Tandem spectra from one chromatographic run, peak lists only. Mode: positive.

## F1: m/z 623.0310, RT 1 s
mz: 204.970,248.930,311.952,331.948,346.893,349.958,373.973,415.968,455.983,468.986,475.989,540.008,558.013,623.034
Abundance: 3000,2290,2290,2064,2355,2064,2355,4580,6128,2613,2000,9999,5741,9580

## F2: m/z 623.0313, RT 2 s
mz: 125.991,193.159,288.994,290.931,349.967,351.959,415.965,455.982,475.993,478.000,540.010,541.008,558.012,623.030
Abundance: 1200,1237,1218,1728,1309,2273,1200,1964,2018,1982,9548,1418,2765,9999

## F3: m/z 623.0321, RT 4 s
mz: 133.108,250.910,311.951,331.948,367.044,393.968,411.982,415.973,475.993,477.994,478.997,540.003,558.014,623.031
Abundance: 1586,1517,1908,1770,1701,2069,2460,2667,4323,4300,1931,6458,5056,9999

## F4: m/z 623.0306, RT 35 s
mz: 112.898,204.980,216.012,245.944,290.934,393.966,413.972,476.010,477.990,479.001,493.994,540.006,558.027,623.027
Abundance: 1553,2123,1553,1461,1483,3174,2762,3196,4861,1506,1781,4085,2419,9999

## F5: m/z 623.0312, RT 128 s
mz: 292.927,331.950,351.963,393.971,413.977,415.978,455.996,458.964,477.988,540.011,541.005,558.014,559.017,623.034
Abundance: 2779,2942,2643,3596,2506,2561,2723,1906,2888,9072,2588,2478,1934,9999

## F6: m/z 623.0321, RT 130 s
mz: 192.943,310.020,321.938,334.939,351.041,413.989,455.981,475.993,477.992,520.001,540.004,558.016,621.005,623.029
Abundance: 2697,2658,2578,2738,2697,3490,4204,4602,4881,4007,9999,6861,2578,7378

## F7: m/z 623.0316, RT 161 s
mz: 112.053,126.062,136.064,152.058,351.961,393.969,413.975,455.983,477.995,540.009,549.790,558.012,572.252,623.027
Abundance: 2583,2546,3600,3455,4472,3747,2873,2546,4472,9999,2873,4872,2583,9673

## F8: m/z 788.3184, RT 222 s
mz: 130.043,171.078,183.150,256.114,260.086,278.100,279.103,300.081,302.030,318.052,342.163,366.214,422.215,533.214
Abundance: 675,654,654,951,1369,9999,2966,1575,705,685,746,685,644,1584

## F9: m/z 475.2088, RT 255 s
mz: 120.082,140.036,140.063,142.051,143.052,150.096,154.050,238.108,239.111,278.099,302.147,329.169,333.025,400.188
Abundance: 595,1391,621,4934,857,962,691,9999,1994,875,630,604,630,595

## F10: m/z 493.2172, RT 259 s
mz: 142.052,143.054,154.051,155.051,178.088,210.197,238.111,253.059,256.119,257.081,257.126,260.090,285.195,310.119
Abundance: 1839,652,937,444,430,465,1540,444,2124,423,951,9999,500,437

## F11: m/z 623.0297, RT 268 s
mz: 120.080,125.991,136.076,185.089,255.112,331.949,393.962,406.700,415.975,441.214,510.207,540.011,558.012,623.030
Abundance: 2421,2421,3202,2456,2882,3737,2742,2670,2742,5695,3417,7829,4094,9999

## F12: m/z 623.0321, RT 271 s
mz: 116.056,158.097,213.113,247.130,254.094,415.970,450.291,455.985,456.785,475.991,477.992,540.008,558.017,623.027
Abundance: 1961,2127,1933,1905,1879,1933,2183,3233,1933,1989,3866,7733,4281,9999

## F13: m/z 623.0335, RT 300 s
mz: 156.079,330.144,365.701,393.972,447.263,457.004,457.985,475.994,477.989,489.349,540.004,549.343,558.015,623.036
Abundance: 2242,2205,2634,2988,2490,2277,2242,3202,3665,2242,9999,2242,4163,6260

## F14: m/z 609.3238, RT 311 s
mz: 156.017,184.133,199.121,248.097,287.954,297.147,335.922,375.004,551.283,551.361,553.291,567.071,579.315,609.325
Abundance: 1022,1295,1022,1258,985,1040,1131,1077,2135,1131,1003,1022,2829,9999

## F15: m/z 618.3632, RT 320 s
mz: 222.114,222.888,248.980,256.196,257.132,266.157,282.152,305.265,355.209,411.098,415.973,477.994,540.008,558.013
Abundance: 7348,6625,6987,7109,6865,6625,8315,6987,7226,6747,6625,6625,9999,6987

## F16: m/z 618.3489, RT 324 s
mz: 130.859,148.076,274.180,275.182,290.176,300.158,375.204,401.203,403.188,416.119,478.003,502.252,506.993,540.006
Abundance: 2646,3847,5805,3127,2749,6596,2544,2646,3884,2578,3195,3745,2680,9999

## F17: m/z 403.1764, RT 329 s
mz: 72.876,95.051,105.072,106.072,108.098,119.051,129.062,130.066,131.084,182.999,217.165,238.022,247.090,260.240
Abundance: 902,1573,979,940,1094,9999,1171,1113,1132,921,979,1132,1113,998

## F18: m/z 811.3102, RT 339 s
mz: 166.918,235.094,268.133,286.159,297.148,404.787,405.035,409.162,411.173,425.137,426.140,427.138,428.146,662.254
Abundance: 196,199,174,190,174,199,177,367,193,9999,2447,1137,342,226

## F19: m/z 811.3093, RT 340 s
mz: 138.073,253.082,295.762,387.193,409.158,411.161,413.181,425.137,425.192,425.966,426.139,426.221,427.141,428.140
Abundance: 192,177,183,180,289,278,189,9999,421,260,2352,220,1503,252

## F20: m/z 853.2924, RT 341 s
mz: 110.071,142.950,176.075,387.170,409.161,410.172,461.147,467.122,481.105,542.225,619.244,629.741,636.157,835.027
Abundance: 1376,1442,1244,1244,9999,4760,1201,1987,1113,1201,1420,1398,1484,1157

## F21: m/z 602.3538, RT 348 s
mz: 211.140,284.165,302.174,304.178,312.157,369.182,383.231,401.244,440.245,468.247,496.241,557.330,567.311,585.315
Abundance: 1940,6967,9999,2033,3257,2597,2768,2317,2127,2541,1921,2411,3579,3257

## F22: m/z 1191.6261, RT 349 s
mz: 223.883,238.126,365.100,453.194,471.201,555.022,584.053,585.334,586.308,598.812,607.311,608.315,660.791,768.421
Abundance: 1224,965,872,1058,1187,1150,965,2152,965,1058,9999,4397,1113,1039

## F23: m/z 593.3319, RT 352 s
mz: 122.101,123.083,144.081,196.109,250.155,271.116,303.147,402.853,409.166,448.934,460.305,479.140,493.258,593.331
Abundance: 726,702,898,737,772,576,737,576,841,576,726,622,784,9999

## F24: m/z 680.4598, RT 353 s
mz: 86.100,175.134,217.115,236.067,286.984,308.773,350.941,352.219,381.007,496.260,517.729,579.035,678.404,680.463
Abundance: 9892,5107,5853,6168,6168,5425,5532,6064,5957,5425,6597,7126,5532,9999

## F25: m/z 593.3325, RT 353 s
mz: 120.084,135.009,310.770,369.111,409.162,421.216,427.230,463.159,474.275,510.882,549.115,559.006,565.339,593.330
Abundance: 1014,771,802,787,923,832,787,923,802,787,787,832,832,9999

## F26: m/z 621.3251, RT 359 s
mz: 176.072,188.022,243.193,331.952,393.969,402.207,411.162,411.965,477.980,540.007,558.018,593.354,595.321,621.328
Abundance: 1570,1412,1412,2824,2512,1503,1435,1367,2489,6728,2712,1435,1950,9999

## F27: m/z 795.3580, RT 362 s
mz: 173.130,194.080,195.109,238.866,282.192,393.977,409.174,410.179,476.684,499.204,506.515,542.377,645.303,720.098
Abundance: 1341,1412,1294,1388,1788,1529,9999,1953,1271,1271,1529,1294,1435,1435

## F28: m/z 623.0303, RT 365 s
mz: 179.989,204.982,331.923,361.158,386.907,438.204,450.945,453.185,478.053,546.858,556.931,607.737,621.323,623.029
Abundance: 1608,1287,1856,1782,1337,1559,1732,1510,1707,1510,1460,1683,5840,9999

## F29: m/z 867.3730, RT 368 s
mz: 131.016,175.037,333.668,340.111,437.189,438.202,453.167,454.173,454.276,455.168,456.934,528.938,677.275,714.950
Abundance: 374,475,395,374,1017,575,9999,2549,408,1886,381,388,482,428

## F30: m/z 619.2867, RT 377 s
mz: 112.013,203.048,283.024,285.951,354.809,390.270,432.050,432.220,439.182,455.998,477.996,540.009,558.011,613.253
Abundance: 3093,3205,3369,3481,3205,3149,3259,3425,3205,3535,3425,9999,6684,3259

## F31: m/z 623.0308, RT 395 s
mz: 189.136,204.976,322.280,331.953,354.009,393.972,415.998,477.988,479.001,507.254,540.005,540.063,558.015,623.038
Abundance: 3808,3864,3752,4775,3808,3978,4376,8926,4833,4945,9209,3978,3637,9999

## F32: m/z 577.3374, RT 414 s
mz: 127.089,135.000,176.069,214.869,215.192,282.991,332.307,354.742,450.251,480.228,492.900,495.361,515.177,577.336
Abundance: 1085,979,1085,1042,1255,1042,1191,1085,1446,1277,979,1000,1383,9999

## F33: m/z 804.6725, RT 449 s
mz: 74.936,86.097,184.074,185.072,312.174,539.345,587.557,634.428,661.620,663.601,700.940,703.484,765.093,803.017
Abundance: 983,879,9999,1723,862,810,965,845,1328,948,1034,897,810,1103

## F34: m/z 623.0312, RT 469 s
mz: 109.030,133.069,290.954,322.242,349.296,413.986,421.321,455.982,475.993,484.213,540.006,619.437,620.438,623.031
Abundance: 3170,3170,3072,3463,3463,4098,3072,5558,4098,3365,9999,5558,4391,3219

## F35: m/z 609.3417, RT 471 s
mz: 70.883,184.076,189.089,209.092,263.160,284.853,306.747,334.143,340.363,351.242,355.079,382.381,467.370,609.339
Abundance: 959,1576,976,1096,959,1301,1216,976,976,976,976,1216,1044,9999

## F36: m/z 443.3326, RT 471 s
mz: 168.080,193.018,220.960,242.995,249.094,283.262,284.263,310.126,338.244,340.319,355.277,361.845,440.408,443.334
Abundance: 1115,1269,981,1000,1000,1096,1038,1153,1192,1058,1384,1115,1096,9999

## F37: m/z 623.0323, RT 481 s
mz: 186.990,230.148,246.924,269.962,319.262,377.275,393.976,403.336,406.404,477.991,540.005,558.022,603.026,623.030
Abundance: 1428,1403,1403,1632,1632,1428,1913,1479,1530,2295,3622,3495,1760,9999

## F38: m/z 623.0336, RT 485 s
mz: 101.993,270.316,290.941,297.230,352.973,377.198,393.975,439.417,463.244,477.990,521.318,540.010,577.558,623.030
Abundance: 2395,2083,2187,2048,2118,2153,2743,3647,2153,2708,2118,3751,2083,9999

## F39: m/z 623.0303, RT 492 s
mz: 88.042,177.028,267.938,292.948,351.250,374.716,393.964,439.408,477.984,540.003,546.769,612.868,618.388,623.029
Abundance: 2181,2218,2582,2074,2254,2110,2110,4074,2945,6109,2728,2181,2074,9999

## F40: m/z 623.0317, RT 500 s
mz: 164.933,177.073,184.072,198.973,254.024,367.319,411.978,413.985,439.417,477.981,540.008,558.020,619.392,623.030
Abundance: 2432,2393,2663,2393,2317,2317,2819,4129,3359,2663,3089,3203,2741,9999

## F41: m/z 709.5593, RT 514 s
mz: 164.008,184.074,186.078,262.880,350.273,353.267,353.313,354.265,355.273,379.282,380.285,381.283,439.320,669.482
Abundance: 644,1421,457,388,438,3091,588,701,425,9999,2842,1001,413,400

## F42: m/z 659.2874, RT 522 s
mz: 187.082,204.092,235.261,242.278,264.267,439.211,520.533,527.175,582.261,583.240,638.310,640.334,657.388,659.285
Abundance: 754,780,1100,677,627,640,640,665,1227,997,652,640,716,9999

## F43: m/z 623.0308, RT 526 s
mz: 121.899,204.101,323.292,331.959,333.951,373.974,419.182,475.997,521.294,540.008,558.011,620.674,621.481,623.036
Abundance: 2490,2416,2527,2453,2416,2565,2453,3864,5314,3159,2862,2750,2565,9999

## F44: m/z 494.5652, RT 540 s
mz: 81.069,155.080,184.077,242.286,257.117,265.150,269.117,270.323,307.112,391.394,395.352,487.957,492.388,494.566
Abundance: 740,887,740,1878,1006,754,769,769,784,828,799,814,814,9999

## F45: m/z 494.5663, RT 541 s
mz: 105.070,139.114,155.015,184.073,196.121,240.267,242.288,269.248,270.312,321.319,357.180,442.811,473.306,494.566
Abundance: 840,840,677,727,789,689,1165,764,1178,714,752,902,739,9999

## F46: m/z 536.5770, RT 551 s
mz: 119.034,230.145,264.274,281.311,282.280,284.297,293.223,294.280,397.367,441.334,507.011,521.558,534.582,536.576
Abundance: 1056,1012,1488,848,1741,2544,848,1250,1339,1042,848,833,848,9999

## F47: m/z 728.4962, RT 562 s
mz: 101.086,104.074,117.090,159.890,175.134,184.075,186.122,232.128,589.521,590.529,621.407,627.535,726.348,728.496
Abundance: 765,716,1232,676,1759,9999,884,795,1739,1153,954,805,726,2077

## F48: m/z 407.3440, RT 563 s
mz: 83.089,107.084,125.000,146.076,161.131,172.117,184.073,220.107,264.266,266.278,270.322,279.298,405.171,405.337
Abundance: 1277,1470,1806,1205,1229,1084,9999,1470,5034,1180,1349,1252,1445,1133

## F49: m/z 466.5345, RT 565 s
mz: 85.105,181.084,184.070,199.936,214.249,240.266,242.282,243.289,247.077,270.315,271.315,368.355,464.365,466.532
Abundance: 603,510,788,677,1131,510,751,612,510,881,612,501,575,9999

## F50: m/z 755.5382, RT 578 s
mz: 108.084,146.983,184.074,186.125,233.178,255.160,613.518,695.455,696.451,751.620,753.463,753.523,753.590,755.538
Abundance: 828,903,9999,1516,1022,1150,1161,978,850,839,1161,817,1139,2536

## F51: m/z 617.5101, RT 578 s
mz: 82.964,166.990,175.142,239.235,264.267,313.281,330.246,331.245,431.377,501.383,615.361,615.406,615.577,617.514
Abundance: 1649,1496,1388,1649,1540,1454,1214,1279,1193,1367,1496,1454,4231,9999

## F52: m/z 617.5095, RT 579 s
mz: 123.038,275.122,283.024,329.256,387.095,393.977,437.347,531.345,540.006,540.041,575.028,615.459,615.582,617.505
Abundance: 1339,1316,1316,1571,1362,1432,1362,1362,2470,1548,1339,1525,2910,9999

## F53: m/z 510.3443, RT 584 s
mz: 85.105,117.093,142.938,171.106,174.152,177.118,202.129,243.097,251.168,372.936,464.512,508.536,508.580,510.349
Abundance: 1371,1185,1074,1296,1260,2130,1260,1092,1111,1166,1371,2055,9999,3425

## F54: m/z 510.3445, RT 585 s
mz: 91.061,141.161,177.114,193.125,210.119,240.278,256.262,283.254,381.328,444.358,485.368,495.409,507.368,508.580
Abundance: 1734,1256,1324,1278,1689,1529,1256,1210,1256,1301,1734,1301,3332,9999

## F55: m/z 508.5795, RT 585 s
mz: 89.059,102.096,131.006,164.117,270.239,282.279,284.329,307.331,333.195,335.186,422.509,429.311,505.338,508.578
Abundance: 867,1041,836,883,804,820,804,836,1230,1009,899,867,915,9999

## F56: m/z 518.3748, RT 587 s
mz: 121.075,233.119,240.100,249.067,270.312,305.130,361.193,362.193,413.350,417.254,418.255,473.318,515.357,516.770
Abundance: 1296,1066,1083,1971,1421,6484,9999,3357,1101,5205,2842,2114,1882,1119

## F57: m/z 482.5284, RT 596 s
mz: 85.026,98.063,221.110,228.159,254.154,254.283,255.232,255.286,282.312,296.301,324.282,464.521,480.547,482.527
Abundance: 862,790,890,962,819,804,848,1034,1221,991,876,1710,7861,9999

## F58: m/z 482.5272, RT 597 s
mz: 97.065,102.095,123.080,123.122,199.208,202.105,205.163,226.251,254.280,268.308,282.311,464.523,480.550,482.528
Abundance: 1428,1428,1537,1493,1363,1472,1321,2251,1839,1341,1450,2815,9242,9999

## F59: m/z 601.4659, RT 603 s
mz: 115.075,132.101,133.090,135.113,202.098,243.289,420.400,425.227,554.003,563.749,590.620,598.566,599.463,601.466
Abundance: 816,830,830,1041,773,1041,773,816,872,830,956,816,816,9999

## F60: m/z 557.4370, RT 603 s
mz: 98.989,200.051,251.039,254.224,264.256,280.262,401.215,419.325,443.312,471.318,489.415,504.307,515.319,557.440
Abundance: 1015,765,723,737,862,723,820,820,1586,848,737,820,959,9999

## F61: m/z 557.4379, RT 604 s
mz: 117.093,123.120,145.046,184.036,190.096,231.111,262.254,294.272,356.405,401.218,445.241,457.434,555.567,557.439
Abundance: 898,751,845,871,845,1113,804,737,764,764,670,630,697,9999

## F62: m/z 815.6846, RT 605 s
mz: 184.074,185.080,186.123,208.006,264.268,265.273,282.281,371.371,468.400,616.598,617.599,618.607,634.610,635.617
Abundance: 9999,1589,909,825,4958,1299,1261,718,649,2169,795,657,1993,795

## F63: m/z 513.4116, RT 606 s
mz: 129.152,153.091,233.116,255.776,256.262,283.321,284.279,287.273,351.253,432.963,510.562,511.496,511.561,513.411
Abundance: 737,648,636,648,692,971,591,703,648,781,614,648,837,9999

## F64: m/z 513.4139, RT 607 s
mz: 125.078,152.114,184.066,209.164,223.155,240.266,256.266,259.305,333.816,338.229,510.568,511.511,511.574,513.414
Abundance: 872,902,947,947,872,887,1067,947,902,1037,1699,902,1459,9999

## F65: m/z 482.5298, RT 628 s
mz: 212.205,212.240,254.284,256.264,259.281,270.286,281.321,282.311,326.307,344.314,464.522,480.549,480.808,482.531
Abundance: 1226,1067,3010,2373,1496,987,1019,1481,1019,1083,1910,7021,1130,9999

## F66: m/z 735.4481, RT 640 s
mz: 99.079,164.012,185.077,335.252,560.543,591.534,597.466,616.502,617.513,619.517,620.529,732.553,732.618,732.838
Abundance: 6328,9999,6429,6736,7960,8473,9797,7859,7245,9289,8267,7960,6635,6429

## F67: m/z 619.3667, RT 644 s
mz: 133.069,251.086,264.270,346.275,374.785,380.307,387.862,397.053,413.985,540.012,559.979,616.586,617.486,619.365
Abundance: 1300,1278,2048,1388,1608,1432,1542,1454,1344,2556,1520,1586,1651,9999

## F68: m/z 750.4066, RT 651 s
mz: 124.088,184.073,266.287,326.304,331.257,335.267,348.012,474.798,605.554,709.304,709.380,710.386,711.381,712.372
Abundance: 1189,2895,1052,1189,1120,1034,1034,1189,1345,1069,9999,3484,4087,2137

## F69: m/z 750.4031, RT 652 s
mz: 117.086,145.092,157.120,164.005,581.346,605.546,607.549,709.378,710.378,711.374,712.388,719.478,746.413,747.485
Abundance: 1316,1252,1295,1465,1698,1783,1274,9999,8534,7133,3737,1380,1444,1634

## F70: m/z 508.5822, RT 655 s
mz: 89.062,133.090,157.988,184.071,189.017,239.125,239.257,254.285,267.125,268.305,281.253,466.961,492.589,508.581
Abundance: 937,951,980,965,821,893,893,1283,951,1311,864,908,835,9999

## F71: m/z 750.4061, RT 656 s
mz: 100.113,101.096,109.018,184.079,265.247,276.272,376.329,556.515,606.553,709.380,709.481,710.384,711.380,712.388
Abundance: 766,671,682,661,671,2162,903,903,1322,9999,734,3264,3357,1280

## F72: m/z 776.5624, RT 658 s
mz: 87.101,125.002,146.982,167.980,184.074,185.076,239.235,309.195,466.329,597.488,627.412,633.576,721.482,776.565
Abundance: 776,749,1994,830,1164,803,817,897,790,1767,776,1098,1593,9999

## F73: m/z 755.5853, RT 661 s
mz: 87.046,184.074,185.077,206.144,259.235,263.233,280.262,376.325,539.501,574.512,648.441,710.389,711.379,712.382
Abundance: 949,9999,802,452,729,520,542,458,463,926,424,458,1322,1226

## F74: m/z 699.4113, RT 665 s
mz: 120.966,170.810,175.144,184.073,267.264,314.277,331.256,340.356,631.460,643.514,670.123,696.628,697.644,699.409
Abundance: 759,1016,867,3034,1003,772,786,935,786,922,894,826,813,9999

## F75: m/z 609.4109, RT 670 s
mz: 115.082,117.090,145.083,184.069,186.129,285.236,310.321,390.251,439.296,553.859,565.567,589.481,606.439,607.621
Abundance: 7039,6939,7244,7449,6529,6330,9999,7144,6839,6429,8774,9289,8879,7959

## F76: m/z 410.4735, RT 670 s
mz: 184.075,186.222,209.067,209.133,214.249,242.284,254.215,278.246,301.261,332.250,390.412,408.411,410.474
Abundance: 898,898,725,1070,1070,1450,777,760,1088,950,449,674,9999

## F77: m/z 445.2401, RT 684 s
mz: 90.987,158.969,184.012,283.154,295.181,299.173,341.195,399.238,400.230,402.339,443.146,443.324,443.418,445.242
Abundance: 1368,1473,1341,1553,1263,1500,3606,2527,1632,1263,1289,1421,1289,9999

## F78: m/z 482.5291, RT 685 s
mz: 81.079,226.255,230.245,254.285,256.262,268.296,270.315,284.295,286.311,327.146,381.422,480.515,480.546,482.529
Abundance: 799,1251,1147,1055,2259,834,962,985,1321,857,869,9999,9374,4982

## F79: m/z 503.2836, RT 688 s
mz: 148.929,189.081,250.061,284.263,296.227,306.228,378.973,399.236,457.273,464.923,495.910,501.346,501.517,503.278
Abundance: 1258,1101,1258,1304,1169,1191,1213,2023,2359,1191,1304,1393,1280,9999

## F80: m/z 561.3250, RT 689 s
mz: 158.966,162.044,177.105,223.218,310.310,376.335,418.398,516.398,541.462,558.493,559.385,559.517,559.584,561.328
Abundance: 1793,1666,1590,1970,1642,1666,1540,1767,1465,1666,5932,9999,2046,6816

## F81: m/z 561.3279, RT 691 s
mz: 100.076,195.140,258.282,283.015,310.313,330.832,372.968,509.446,513.776,515.311,558.563,559.386,559.518,561.326
Abundance: 1485,1087,1069,1359,1160,1069,1051,1087,1232,1504,1431,3296,5995,9999

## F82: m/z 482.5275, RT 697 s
mz: 91.053,121.106,200.194,254.283,256.260,258.273,282.315,340.370,464.521,465.526,479.478,480.513,480.545,482.530
Abundance: 897,926,912,1603,868,1161,1059,1030,1780,985,956,9999,8178,7572

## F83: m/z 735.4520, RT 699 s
mz: 163.113,184.071,185.081,212.089,419.254,453.099,575.503,597.481,605.523,605.581,615.488,677.450,695.461,735.447
Abundance: 1271,1318,1318,1271,1247,1295,2326,1295,1559,1247,1415,1798,1678,9999

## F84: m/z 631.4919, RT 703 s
mz: 226.951,267.277,273.202,293.223,313.267,319.223,320.231,474.311,475.322,530.374,531.377,584.966,586.438,631.489
Abundance: 1514,1365,1258,1258,1450,2473,1450,2751,2558,6586,1727,1300,4968,9999

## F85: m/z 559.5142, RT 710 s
mz: 189.165,205.112,265.078,348.334,389.268,405.162,434.743,513.363,515.318,521.425,556.554,556.587,557.431,559.515
Abundance: 2707,2890,2934,2707,2339,2981,3257,2798,4221,2339,3852,2707,4724,9999

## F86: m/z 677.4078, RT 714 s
mz: 131.031,250.218,253.277,264.267,270.240,293.210,293.298,379.239,383.326,399.373,405.342,577.509,607.379,677.407
Abundance: 1207,1310,914,1396,1120,1207,1189,965,914,1172,1189,1328,914,9999

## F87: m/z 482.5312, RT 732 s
mz: 160.041,195.081,226.251,227.251,228.274,230.245,242.280,254.286,255.287,256.254,282.319,464.525,480.549,482.532
Abundance: 1301,1280,1157,1549,1467,1280,1198,1880,1157,1426,2417,1570,7231,9999

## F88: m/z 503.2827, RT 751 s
mz: 82.987,138.908,248.093,269.012,338.236,412.267,420.480,457.275,457.362,466.492,473.144,501.345,501.352,503.281
Abundance: 1448,1096,1140,1140,1162,1118,1140,2390,1338,1184,1470,1360,1996,9999

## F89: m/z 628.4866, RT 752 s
mz: 87.044,95.090,175.042,265.191,327.285,351.305,469.347,521.594,527.357,560.322,560.502,561.506,582.521,626.451
Abundance: 1294,1014,874,1153,909,979,926,944,1049,909,9999,4965,926,1014

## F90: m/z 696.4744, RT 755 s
mz: 100.007,131.038,200.127,263.143,264.276,319.208,560.499,560.590,561.498,562.510,631.525,639.495,693.454,694.619
Abundance: 1793,1404,1339,1274,1231,1252,9999,1339,6718,1727,1490,2678,1684,2419

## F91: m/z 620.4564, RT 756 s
mz: 82.948,84.087,242.282,248.986,282.316,352.349,415.360,481.195,560.499,561.502,573.375,575.361,618.607,618.668
Abundance: 1371,1461,1438,1730,1617,1483,1258,1326,9999,2944,1550,1258,1326,1280

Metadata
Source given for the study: Homo sapiens
MS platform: maXis
Preparation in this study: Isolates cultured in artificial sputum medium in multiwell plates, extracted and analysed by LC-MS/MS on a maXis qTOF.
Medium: artificial sputum medium
Material: culture
Study: CF Strains ASM Media
Repository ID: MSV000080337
